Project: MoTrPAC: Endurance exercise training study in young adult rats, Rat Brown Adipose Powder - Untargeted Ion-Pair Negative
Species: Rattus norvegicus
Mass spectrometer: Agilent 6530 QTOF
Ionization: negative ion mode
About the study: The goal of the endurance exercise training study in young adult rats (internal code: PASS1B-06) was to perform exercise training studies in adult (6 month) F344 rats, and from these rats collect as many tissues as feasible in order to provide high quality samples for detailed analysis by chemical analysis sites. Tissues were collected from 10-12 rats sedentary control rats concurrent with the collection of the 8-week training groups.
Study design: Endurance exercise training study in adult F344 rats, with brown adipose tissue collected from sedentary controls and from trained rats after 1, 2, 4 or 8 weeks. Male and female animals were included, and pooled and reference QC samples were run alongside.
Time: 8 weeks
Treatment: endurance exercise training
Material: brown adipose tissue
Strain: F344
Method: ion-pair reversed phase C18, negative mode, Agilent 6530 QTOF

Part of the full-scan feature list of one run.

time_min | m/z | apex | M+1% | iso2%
11.44 | 1156.057 | 2.7e3 | 53 | -
11.46 | 719.907 | 3.2e3 | - | -
11.47 | 634.929 | 5.2e3 | - | -
11.47 | 846.064 | 3.0e3 | 25 | -
11.47 | 549.169 | 2.9e3 | - | -
11.47 | 804.884 | 2.9e3 | - | -
11.47 | 412.193 | 2.5e3 | 23 | -
11.51 | 852.098 | 1.0e4 | 28 | 18
11.51 | 937.059 | 8.1e3 | 38 | 12
11.51 | 915.076 | 7.7e3 | 31 | 13
11.51 | 1022.037 | 5.0e3 | 34 | -
11.51 | 471.158 | 4.4e3 | - | -
11.51 | 1107.016 | 3.6e3 | 33 | 19
11.52 | 1055.349 | 3.6e3 | 43 | -
11.52 | 432.182 | 3.6e3 | - | -
11.56 | 366.265 | 1.2e4 | 21 | -
11.56 | 369.240 | 4.2e3 | 17 | -
11.57 | 637.287 | 3.1e3 | 35 | -
11.59 | 818.013 | 5.7e3 | 69 | -
11.61 | 866.157 | 4.9e3 | 38 | 14
11.66 | 560.592 | 5.7e3 | 43 | -
11.67 | 1144.170 | 9.1e3 | 43 | 23
11.67 | 1166.153 | 3.6e3 | 52 | 38
11.67 | 357.312 | 3.2e3 | 35 | -
11.67 | 343.260 | 2.8e3 | - | -
11.69 | 168.989 | 7.7e3 | - | -
11.69 | 477.184 | 7.6e3 | 18 | -
11.69 | 880.176 | 3.0e3 | 33 | -
11.76 | 784.150 | 8.4e3 | 35 | 18
11.76 | 485.334 | 2.5e3 | 25 | -
11.77 | 756.183 | 4.6e3 | 38 | -
11.79 | 201.023 | 1.0e4 | - | -
11.81 | 339.301 | 1.1e4 | 28 | -
11.82 | 725.118 | 1.1e4 | 56 | -
11.82 | 822.134 | 5.1e3 | 36 | -
11.84 | 259.001 | 3.4e3 | - | -
11.92 | 486.876 | 7.9e3 | - | -
11.92 | 656.832 | 6.3e3 | - | -
11.92 | 244.986 | 5.9e3 | - | -
11.94 | 401.899 | 6.6e3 | - | -
11.94 | 741.810 | 5.9e3 | - | -
11.94 | 826.787 | 5.0e3 | - | -
11.94 | 911.765 | 4.5e3 | - | -
11.94 | 357.312 | 4.2e3 | 28 | -
11.94 | 1081.721 | 2.8e3 | - | -
11.96 | 996.743 | 3.8e3 | - | -
11.97 | 571.854 | 6.8e3 | - | -
11.97 | 276.993 | 2.5e3 | - | -
11.99 | 343.260 | 5.0e3 | 22 | -
11.99 | 180.990 | 3.0e3 | - | -
12.01 | 141.017 | 5.0e3 | - | -
12.01 | 305.023 | 3.1e3 | - | -
12.01 | 990.725 | 2.9e3 | - | -
12.02 | 143.991 | 5.5e3 | - | -
12.02 | 383.984 | 5.2e3 | - | -
12.02 | 650.815 | 5.1e3 | - | -
12.02 | 820.770 | 3.8e3 | - | -
12.04 | 381.010 | 6.7e3 | 14 | -
12.04 | 565.837 | 5.7e3 | - | -
12.04 | 301.981 | 3.8e3 | - | -
12.04 | 465.988 | 3.7e3 | - | -
12.04 | 463.015 | 3.7e3 | 22 | -
12.06 | 219.978 | 1.1e4 | - | -
12.06 | 299.007 | 7.9e3 | 15 | -
12.06 | 310.904 | 7.2e3 | - | -
12.06 | 374.993 | 5.2e3 | 16 | -
12.06 | 456.999 | 3.2e3 | - | -
12.06 | 377.967 | 3.0e3 | - | -
12.06 | 474.842 | 2.7e3 | - | -
12.07 | 222.952 | 6.3e3 | - | -
12.07 | 480.859 | 4.7e3 | - | -
12.07 | 729.775 | 2.7e3 | - | -
12.07 | 984.708 | 2.7e3 | - | -
12.07 | 814.751 | 2.5e3 | - | -
12.09 | 395.882 | 7.2e3 | - | -
12.11 | 644.797 | 3.5e3 | - | -
12.12 | 432.271 | 8.4e3 | 26 | -
12.12 | 735.792 | 4.1e3 | - | -
12.17 | 858.131 | 1.0e4 | 32 | 15
12.17 | 889.061 | 3.7e3 | 39 | -
12.17 | 943.108 | 3.4e3 | 27 | -
12.17 | 965.090 | 2.8e3 | - | -
12.17 | 880.114 | 2.6e3 | - | -
12.19 | 937.092 | 2.5e3 | - | -
12.26 | 389.241 | 5.0e3 | 27 | -
12.29 | 848.149 | 5.1e3 | 48 | 14
12.29 | 430.329 | 5.0e3 | 26 | -
12.29 | 243.900 | 2.5e3 | - | -
12.31 | 427.354 | 3.1e3 | 32 | -
12.36 | 210.150 | 7.5e3 | - | -
12.36 | 1075.702 | 2.7e3 | - | -
12.36 | 276.993 | 2.7e3 | - | -
12.39 | 408.056 | 3.9e3 | - | -
12.39 | 905.747 | 3.5e3 | - | -
12.39 | 343.260 | 2.8e3 | - | -
12.39 | 311.124 | 2.5e3 | - | -
12.41 | 499.188 | 4.2e3 | 24 | -
12.47 | 850.165 | 1.2e4 | 31 | 17
12.47 | 414.261 | 1.0e4 | 27 | -
12.47 | 924.127 | 4.0e3 | 35 | -
12.47 | 872.148 | 3.7e3 | 40 | -
12.49 | 1009.104 | 4.0e3 | 21 | -
12.49 | 1179.062 | 2.6e3 | - | -
12.49 | 1094.082 | 2.5e3 | 40 | -
12.52 | 387.024 | 3.0e3 | - | -
12.57 | 294.987 | 3.6e3 | - | -
12.59 | 230.987 | 2.5e3 | - | -
12.64 | 499.015 | 2.9e3 | - | -
12.64 | 391.006 | 2.9e3 | - | -
12.64 | 511.019 | 2.5e3 | - | -
12.65 | 512.269 | 1.3e4 | 32 | -
12.65 | 514.284 | 4.5e3 | - | -
12.65 | 597.246 | 3.1e3 | 43 | -
12.65 | 475.027 | 2.6e3 | - | -
12.67 | 484.376 | 3.6e3 | 33 | -
12.67 | 454.051 | 3.4e3 | - | -
12.67 | 507.031 | 2.6e3 | - | -
12.67 | 465.018 | 2.5e3 | - | -
12.67 | 605.033 | 2.5e3 | - | -
12.69 | 639.030 | 2.7e3 | - | -
12.69 | 455.020 | 2.7e3 | - | -
12.69 | 443.024 | 2.5e3 | - | -
12.70 | 373.010 | 2.9e3 | - | -
12.72 | 525.281 | 3.2e3 | 52 | -
12.72 | 449.018 | 2.8e3 | - | -
12.74 | 719.031 | 2.5e3 | - | -
12.75 | 625.031 | 3.2e3 | - | -
12.75 | 451.025 | 2.5e3 | - | -
12.75 | 343.259 | 2.5e3 | - | -
12.77 | 549.014 | 3.7e3 | - | -
12.77 | 423.009 | 3.3e3 | - | -
12.77 | 605.040 | 3.3e3 | - | -
12.79 | 329.191 | 4.2e3 | - | -
12.79 | 423.013 | 3.4e3 | - | -
12.80 | 497.024 | 3.5e3 | - | -
12.80 | 511.026 | 3.0e3 | - | -
12.80 | 405.016 | 2.7e3 | - | -
12.82 | 559.028 | 3.5e3 | - | -
12.82 | 555.031 | 3.1e3 | - | -
12.85 | 886.163 | 6.2e3 | 34 | -
12.85 | 659.031 | 4.2e3 | - | -
12.85 | 669.042 | 3.4e3 | - | -
12.85 | 435.012 | 2.7e3 | - | -
12.85 | 461.018 | 2.7e3 | - | -
12.87 | 635.033 | 3.8e3 | - | -
12.87 | 437.023 | 2.8e3 | - | -
12.87 | 701.036 | 2.6e3 | - | -
12.89 | 629.029 | 3.9e3 | 36 | -
12.89 | 425.340 | 2.7e3 | - | -
12.89 | 431.289 | 2.5e3 | - | -
12.89 | 731.047 | 2.5e3 | - | -
12.90 | 709.041 | 3.6e3 | - | -
12.90 | 511.019 | 3.3e3 | - | -
12.92 | 503.024 | 2.9e3 | - | -
12.94 | 727.026 | 3.4e3 | - | -
12.94 | 509.027 | 3.1e3 | - | -
12.97 | 719.048 | 2.5e3 | - | -
12.99 | 611.032 | 4.3e3 | - | -
12.99 | 625.032 | 4.1e3 | - | -
13.00 | 558.329 | 6.7e3 | 24 | -
13.00 | 641.036 | 5.4e3 | - | -
13.00 | 440.225 | 3.5e3 | - | -
13.00 | 707.040 | 3.4e3 | - | -
13.00 | 938.140 | 2.7e3 | - | -
13.02 | 501.023 | 5.0e3 | 35 | -
13.02 | 428.277 | 4.2e3 | - | -
13.02 | 507.021 | 3.9e3 | - | -
13.02 | 421.012 | 3.3e3 | - | -
13.02 | 827.051 | 2.5e3 | - | -
13.04 | 523.022 | 4.6e3 | - | -
13.04 | 455.014 | 4.2e3 | - | -
13.04 | 499.021 | 3.9e3 | - | -
13.04 | 511.026 | 3.7e3 | - | -
13.04 | 477.020 | 3.5e3 | - | -
13.04 | 417.011 | 2.7e3 | - | -
13.05 | 533.026 | 5.1e3 | - | -
13.05 | 557.029 | 4.9e3 | - | -
13.05 | 679.044 | 3.1e3 | 50 | -
13.05 | 457.012 | 3.0e3 | - | -
13.05 | 447.017 | 2.7e3 | - | -
13.05 | 387.018 | 2.5e3 | - | -
13.07 | 521.025 | 4.0e3 | - | -
13.07 | 401.339 | 3.6e3 | 31 | -
13.07 | 725.041 | 3.3e3 | - | -
13.07 | 419.009 | 3.1e3 | - | -
13.07 | 602.030 | 2.9e3 | - | -
13.07 | 405.008 | 2.8e3 | - | -
13.07 | 415.014 | 2.5e3 | - | -
13.09 | 473.010 | 4.8e3 | - | -
13.09 | 453.015 | 3.3e3 | - | -
13.09 | 489.018 | 3.0e3 | - | -
13.09 | 538.017 | 2.9e3 | - | -
13.09 | 343.259 | 2.9e3 | - | -
13.10 | 143.108 | 6.5e3 | - | -
13.10 | 391.001 | 3.1e3 | - | -
13.10 | 332.183 | 3.0e3 | - | -
13.10 | 401.005 | 2.9e3 | - | -
13.10 | 606.031 | 2.6e3 | - | -
13.10 | 622.032 | 2.5e3 | - | -
13.12 | 519.023 | 6.0e3 | - | -
13.12 | 487.019 | 5.8e3 | - | -
13.12 | 385.271 | 5.2e3 | 26 | -
13.12 | 539.024 | 3.9e3 | - | -
13.12 | 451.011 | 3.8e3 | - | -
13.12 | 685.044 | 3.7e3 | - | -
13.12 | 602.036 | 2.6e3 | - | -
13.14 | 251.095 | 9.7e3 | - | -
13.14 | 505.013 | 6.8e3 | - | -
13.14 | 515.025 | 5.0e3 | - | -
13.14 | 527.023 | 4.8e3 | - | -
13.14 | 477.015 | 3.8e3 | - | -
13.14 | 445.010 | 3.5e3 | - | -
13.14 | 813.042 | 2.9e3 | - | -
13.14 | 500.019 | 2.6e3 | - | -
13.14 | 449.012 | 2.6e3 | - | -
13.14 | 407.008 | 2.5e3 | - | -
13.15 | 579.032 | 5.6e3 | - | -
13.15 | 497.017 | 5.4e3 | 27 | -
13.15 | 575.028 | 5.4e3 | 55 | -
13.15 | 541.026 | 4.9e3 | - | -
13.15 | 735.040 | 4.2e3 | - | -
13.15 | 469.023 | 4.1e3 | - | -
13.15 | 479.019 | 3.9e3 | - | -
13.15 | 421.012 | 2.9e3 | - | -
13.15 | 582.027 | 2.9e3 | - | -
13.15 | 381.005 | 2.9e3 | - | -
13.15 | 461.016 | 2.8e3 | - | -
13.15 | 650.037 | 2.5e3 | - | -
13.15 | 429.007 | 2.5e3 | - | -
13.17 | 625.034 | 5.1e3 | - | -
13.17 | 545.027 | 4.9e3 | - | -
13.17 | 527.219 | 4.6e3 | - | -
13.17 | 525.024 | 4.2e3 | - | -
13.17 | 435.007 | 2.6e3 | - | -
13.17 | 562.027 | 2.5e3 | - | -
13.19 | 591.031 | 5.4e3 | - | -
13.19 | 378.153 | 5.4e3 | - | -
13.19 | 529.026 | 5.0e3 | - | -
13.19 | 683.041 | 4.2e3 | - | -
13.19 | 719.039 | 3.8e3 | - | -
13.19 | 501.015 | 3.7e3 | - | -
13.19 | 441.006 | 3.6e3 | - | -
13.19 | 413.005 | 3.2e3 | - | -
13.19 | 375.179 | 2.8e3 | - | -
13.19 | 437.008 | 2.8e3 | - | -
13.20 | 565.023 | 6.0e3 | - | -
13.20 | 559.027 | 5.4e3 | - | -
13.20 | 759.040 | 5.3e3 | - | -
13.20 | 547.029 | 4.9e3 | - | -
13.20 | 603.033 | 4.7e3 | - | -
13.20 | 465.014 | 4.3e3 | - | -
13.20 | 829.047 | 3.0e3 | - | -
13.20 | 392.996 | 2.8e3 | - | -
13.22 | 601.031 | 7.3e3 | - | -
13.22 | 583.028 | 6.9e3 | 38 | -
13.22 | 563.026 | 6.1e3 | - | -
13.22 | 639.036 | 5.4e3 | 52 | -
13.22 | 623.038 | 5.1e3 | - | -
13.22 | 521.014 | 4.9e3 | - | -
13.22 | 491.007 | 4.8e3 | - | -
13.22 | 535.018 | 4.7e3 | - | -
13.22 | 661.034 | 4.5e3 | - | -
13.22 | 539.022 | 4.2e3 | - | -
13.22 | 749.045 | 3.8e3 | - | -
13.22 | 461.012 | 3.2e3 | - | -
13.22 | 459.006 | 3.2e3 | - | -
13.22 | 417.007 | 2.7e3 | - | -
13.22 | 427.011 | 2.6e3 | - | -
13.24 | 523.010 | 6.2e3 | 28 | -
13.24 | 577.029 | 5.2e3 | 53 | -
13.24 | 573.031 | 4.6e3 | - | -
13.24 | 635.037 | 4.6e3 | - | -
13.24 | 797.049 | 3.4e3 | - | -
13.24 | 453.009 | 3.3e3 | - | -
13.24 | 588.034 | 3.0e3 | - | -
13.24 | 594.034 | 2.6e3 | - | -
13.24 | 664.041 | 2.5e3 | - | -
13.25 | 561.027 | 6.2e3 | - | -
13.25 | 509.016 | 4.7e3 | - | -
13.25 | 483.016 | 4.5e3 | - | -
13.25 | 493.020 | 3.9e3 | - | -
13.25 | 485.014 | 3.7e3 | - | -
13.25 | 447.253 | 3.3e3 | - | -
13.25 | 381.000 | 2.7e3 | - | -
13.25 | 580.038 | 2.7e3 | - | -
13.25 | 443.012 | 2.6e3 | - | -
13.27 | 537.020 | 6.8e3 | - | -
13.27 | 581.024 | 6.6e3 | - | -
13.27 | 579.027 | 6.5e3 | - | -
13.27 | 495.017 | 4.5e3 | - | -
13.27 | 457.004 | 3.8e3 | - | -
13.27 | 479.015 | 3.8e3 | - | -
13.27 | 451.006 | 3.6e3 | - | -
13.27 | 835.041 | 3.3e3 | - | -
13.27 | 592.035 | 3.0e3 | - | -
13.27 | 851.046 | 2.7e3 | - | -
13.27 | 875.058 | 2.6e3 | - | -
13.29 | 569.025 | 8.5e3 | - | -
13.29 | 551.028 | 6.8e3 | - | -
13.29 | 627.031 | 6.0e3 | - | -
13.29 | 611.030 | 5.9e3 | - | -
13.29 | 671.037 | 5.9e3 | - | -
13.29 | 663.029 | 5.7e3 | - | -
13.29 | 659.034 | 5.5e3 | - | -
13.29 | 609.031 | 5.4e3 | - | -
13.29 | 593.029 | 5.2e3 | - | -
13.29 | 643.035 | 5.2e3 | - | -
13.29 | 529.016 | 5.0e3 | - | -
13.29 | 513.022 | 4.7e3 | - | -
13.29 | 503.014 | 4.6e3 | - | -
13.29 | 467.015 | 3.6e3 | - | -
13.29 | 817.051 | 3.4e3 | - | -
13.29 | 489.013 | 3.3e3 | - | -
13.29 | 636.032 | 3.1e3 | - | -
13.29 | 855.059 | 2.6e3 | - | -
13.29 | 399.003 | 2.5e3 | - | -
13.29 | 431.017 | 2.5e3 | - | -
13.30 | 595.029 | 6.2e3 | 46 | 93
13.30 | 657.035 | 5.5e3 | - | -
13.30 | 531.022 | 5.3e3 | - | -
13.30 | 721.040 | 5.1e3 | - | -
13.30 | 621.034 | 5.1e3 | 50 | -
13.30 | 517.017 | 4.9e3 | - | -
13.30 | 553.020 | 4.3e3 | - | -
13.30 | 936.238 | 3.9e3 | 35 | -
13.30 | 433.011 | 3.6e3 | - | -
13.30 | 564.029 | 3.0e3 | - | -
13.32 | 617.030 | 5.4e3 | - | -
13.32 | 585.022 | 5.1e3 | 45 | -
13.32 | 793.047 | 3.5e3 | - | -
13.32 | 851.056 | 3.2e3 | - | -
13.32 | 556.017 | 3.0e3 | - | -
13.32 | 859.056 | 2.8e3 | - | -
13.32 | 857.056 | 2.7e3 | - | -
13.32 | 863.058 | 2.7e3 | - | -
13.32 | 461.020 | 2.5e3 | - | -
13.34 | 689.037 | 5.4e3 | - | -
13.34 | 723.041 | 5.0e3 | - | -
13.34 | 571.030 | 4.8e3 | - | -
13.34 | 805.048 | 4.5e3 | - | -
13.34 | 499.016 | 4.1e3 | - | -
13.34 | 471.012 | 3.7e3 | - | -
13.34 | 626.036 | 3.4e3 | - | -
13.34 | 823.050 | 3.3e3 | - | -
13.34 | 678.045 | 3.2e3 | - | -
13.34 | 797.038 | 3.2e3 | - | -
13.34 | 570.027 | 3.1e3 | - | -
13.34 | 439.005 | 3.0e3 | - | -
13.34 | 849.049 | 2.7e3 | - | -
13.34 | 865.055 | 2.5e3 | - | -
13.35 | 633.031 | 6.8e3 | - | -
13.35 | 655.031 | 5.3e3 | - | -
13.35 | 803.047 | 4.0e3 | - | -
13.35 | 475.008 | 4.0e3 | - | -
13.35 | 646.034 | 3.4e3 | - | -
13.35 | 588.023 | 2.7e3 | - | -
13.37 | 613.026 | 6.0e3 | - | -
13.37 | 615.034 | 5.9e3 | - | -
13.37 | 589.030 | 4.8e3 | - | -
13.37 | 749.038 | 4.3e3 | - | -
13.37 | 545.023 | 4.1e3 | - | -
13.37 | 698.047 | 3.6e3 | - | -
13.37 | 839.050 | 3.1e3 | - | -
13.37 | 610.035 | 3.1e3 | - | -
13.37 | 598.035 | 2.9e3 | - | -
13.37 | 841.055 | 2.8e3 | - | -
13.39 | 619.027 | 7.0e3 | 45 | -
13.39 | 555.016 | 6.7e3 | - | -
13.39 | 547.019 | 5.8e3 | - | -
13.39 | 647.033 | 5.7e3 | 53 | 90
13.39 | 607.032 | 5.5e3 | 53 | -
13.39 | 705.038 | 5.4e3 | - | -
13.39 | 719.046 | 4.5e3 | - | -
13.39 | 717.042 | 4.3e3 | - | -
13.39 | 531.017 | 4.1e3 | 54 | -
13.39 | 508.253 | 3.0e3 | - | -
13.39 | 853.047 | 2.7e3 | - | -
13.39 | 578.032 | 2.5e3 | - | -
13.40 | 599.024 | 5.4e3 | 55 | -
13.40 | 631.027 | 5.4e3 | 63 | -
13.40 | 667.038 | 5.3e3 | - | -
13.40 | 769.046 | 4.9e3 | - | -
13.40 | 771.041 | 4.2e3 | - | -
13.40 | 801.049 | 4.0e3 | - | -
13.40 | 809.046 | 3.7e3 | - | -
13.40 | 708.045 | 3.5e3 | - | -
13.40 | 509.007 | 3.4e3 | - | -
13.40 | 835.055 | 3.4e3 | - | -
13.40 | 612.034 | 3.2e3 | - | -
13.40 | 827.048 | 3.2e3 | - | -
13.40 | 602.027 | 3.0e3 | - | -
13.40 | 431.004 | 3.0e3 | - | -
13.40 | 847.055 | 3.0e3 | 72 | 103
13.40 | 437.003 | 2.9e3 | - | -
13.40 | 670.039 | 2.9e3 | - | -
13.40 | 688.043 | 2.9e3 | - | -
13.42 | 677.034 | 6.1e3 | - | -
13.42 | 605.024 | 5.8e3 | 44 | -
13.42 | 625.030 | 5.6e3 | - | -
13.42 | 791.044 | 4.8e3 | - | -
